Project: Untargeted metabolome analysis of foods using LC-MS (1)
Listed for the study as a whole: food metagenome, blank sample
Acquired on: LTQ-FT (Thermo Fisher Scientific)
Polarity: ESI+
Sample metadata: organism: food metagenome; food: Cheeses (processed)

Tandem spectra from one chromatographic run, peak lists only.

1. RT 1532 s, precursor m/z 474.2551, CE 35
201.1091 ... 3 / 210.8719 ... 5 / 228.2868 ... 6 / 229.1145 ... 33 / 246.2078 ... 100 / 296.2117 ... 5 / 297.2168 ... 5 / 324.0692 ... 30 / 342.1900 ... 78 / 438.1305 ... 11 / 439.2180 ... 13 / 456.1718 ... 86 / 457.2843 ... 11

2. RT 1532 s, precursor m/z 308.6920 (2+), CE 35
133.0346 ... 3 / 187.1526 ... 7 / 215.0500 ... 17 / 246.1354 ... 3 / 249.9519 ... 2 / 291.2350 ... 5 / 292.7538 ... 7 / 299.9545 ... 100 / 300.8847 ... 6 / 338.1482 ... 3 / 371.2723 ... 4 / 402.3542 ... 59 / 403.3901 ... 6 / 411.7491 ... 4 / 484.3603 ... 20 / 485.6371 ... 4 / 486.4999 ... 4 / 503.4188 ... 77 / 504.5162 ... 6 / 513.3727 ... 18

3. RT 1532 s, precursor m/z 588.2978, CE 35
226.0324 ... 7 / 244.1258 ... 22 / 262.1714 ... 2 / 327.1625 ... 10 / 328.2817 ... 3 / 343.2224 ... 3 / 357.6819 ... 2 / 358.3778 ... 4 / 359.3220 ... 7 / 376.2158 ... 33 / 377.2678 ... 5 / 385.2084 ... 3 / 411.2679 ... 3 / 428.2491 ... 9 / 438.1838 ... 3 / 439.2742 ... 14 / 440.3188 ... 3 / 456.2438 ... 100 / 457.2259 ... 25 / 489.2689 ... 2 / 500.3494 ... 3 / 501.4975 ... 3 / 553.1786 ... 6 / 554.3454 ... 5 / 570.4714 ... 26 / 571.3782 ... 49 / 572.4022 ... 12

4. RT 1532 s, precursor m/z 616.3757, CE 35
371.4100 ... 8 / 456.4247 ... 3 / 484.3758 ... 9 / 599.4393 ... 100

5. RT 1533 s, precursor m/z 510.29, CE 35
173.1011 ... 9 / 182.1010 ... 2 / 183.0056 ... 4 / 185.1502 ... 4 / 201.0563 ... 48 / 212.2123 ... 11 / 213.0718 ... 4 / 230.1529 ... 10 / 250.1203 ... 2 / 267.2233 ... 9 / 281.0827 ... 4 / 285.3022 ... 13 / 293.3516 ... 11 / 294.2359 ... 3 / 311.2965 ... 10 / 312.2243 ... 4 / 329.2622 ... 25 / 347.4254 ... 6 / 364.2491 ... 11 / 382.1486 ... 16 / 448.4174 ... 9 / 456.7311 ... 3 / 474.4234 ... 6 / 492.3222 ... 100 / 493.2999 ... 8 / 500.6524 ... 23 / 501.5363 ... 6

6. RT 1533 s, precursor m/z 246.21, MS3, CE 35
132.9152 ... 51 / 201.1535 ... 4 / 227.9801 ... 10 / 229.1446 ... 100

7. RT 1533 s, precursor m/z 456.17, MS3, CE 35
132.9738 ... 16 / 201.1438 ... 2 / 227.9143 ... 3 / 229.0793 ... 11 / 244.1971 ... 4 / 246.1434 ... 100 / 324.1105 ... 32 / 355.3364 ... 4 / 410.2081 ... 4 / 438.1977 ... 26 / 439.2014 ... 25

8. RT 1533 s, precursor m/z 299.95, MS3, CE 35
152.3408 ... 2 / 187.0335 ... 9 / 215.1338 ... 15 / 229.0351 ... 2 / 257.2451 ... 18 / 264.3277 ... 4 / 277.2143 ... 5 / 286.2570 ... 14 / 290.1791 ... 4 / 291.1913 ... 100

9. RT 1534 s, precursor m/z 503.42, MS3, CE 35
241.0306 ... 2 / 258.2030 ... 3 / 371.3044 ... 6 / 389.4195 ... 2 / 468.7912 ... 2 / 486.3363 ... 100

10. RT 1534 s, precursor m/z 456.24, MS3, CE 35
211.1761 ... 2 / 213.1302 ... 5 / 216.1475 ... 3 / 226.1139 ... 50 / 228.0988 ... 13 / 244.0705 ... 100 / 297.2482 ... 3 / 309.1391 ... 4 / 314.8767 ... 3 / 326.1352 ... 4 / 327.1951 ... 17 / 343.2031 ... 43 / 357.1995 ... 11 / 367.4604 ... 3 / 368.1952 ... 2 / 385.2027 ... 25 / 393.2135 ... 3 / 410.3116 ... 4 / 411.2499 ... 18 / 421.3870 ... 3 / 428.2379 ... 60 / 438.2534 ... 18 / 439.1692 ... 76

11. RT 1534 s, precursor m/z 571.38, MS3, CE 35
185.0135 ... 3 / 213.1154 ... 7 / 214.1997 ... 3 / 226.1508 ... 4 / 244.0819 ... 11 / 272.2546 ... 4 / 323.1660 ... 5 / 323.9799 ... 9 / 325.0791 ... 4 / 326.2581 ... 5 / 328.3313 ... 3 / 340.3621 ... 5 / 341.2748 ... 17 / 342.1257 ... 4 / 343.4754 ... 3 / 359.0165 ... 62 / 421.0737 ... 4 / 438.5826 ... 7 / 439.2734 ... 9 / 454.9664 ... 4 / 456.4338 ... 25 / 457.6844 ... 3 / 458.3035 ... 17 / 464.4344 ... 3 / 472.3281 ... 21 / 482.4010 ... 4 / 483.3765 ... 3 / 500.2010 ... 6 / 508.0444 ... 6 / 509.2228 ... 4 / 518.3203 ... 7 / 525.4453 ... 7 / 526.3391 ... 18 / 536.1146 ... 16 / 553.2708 ... 39 / 554.2718 ... 100

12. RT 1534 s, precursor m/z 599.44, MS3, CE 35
241.1003 ... 3 / 296.1067 ... 2 / 309.3273 ... 3 / 336.3063 ... 3 / 354.2520 ... 6 / 368.3299 ... 20 / 371.4067 ... 23 / 385.2665 ... 5 / 388.4739 ... 2 / 424.4240 ... 6 / 439.4401 ... 5 / 451.3042 ... 3 / 456.4413 ... 11 / 467.2303 ... 5 / 468.3273 ... 4 / 469.3845 ... 14 / 483.6141 ... 12 / 484.4783 ... 19 / 486.3684 ... 22 / 493.4183 ... 3 / 501.4130 ... 29 / 510.5939 ... 3 / 511.4759 ... 5 / 520.3472 ... 8 / 527.5653 ... 100 / 538.2803 ... 7 / 539.4965 ... 5 / 540.3819 ... 8 / 554.4345 ... 7 / 555.5109 ... 32 / 557.4089 ... 2 / 564.4937 ... 11 / 565.3707 ... 3 / 571.4240 ... 11 / 581.5207 ... 22 / 582.4781 ... 27
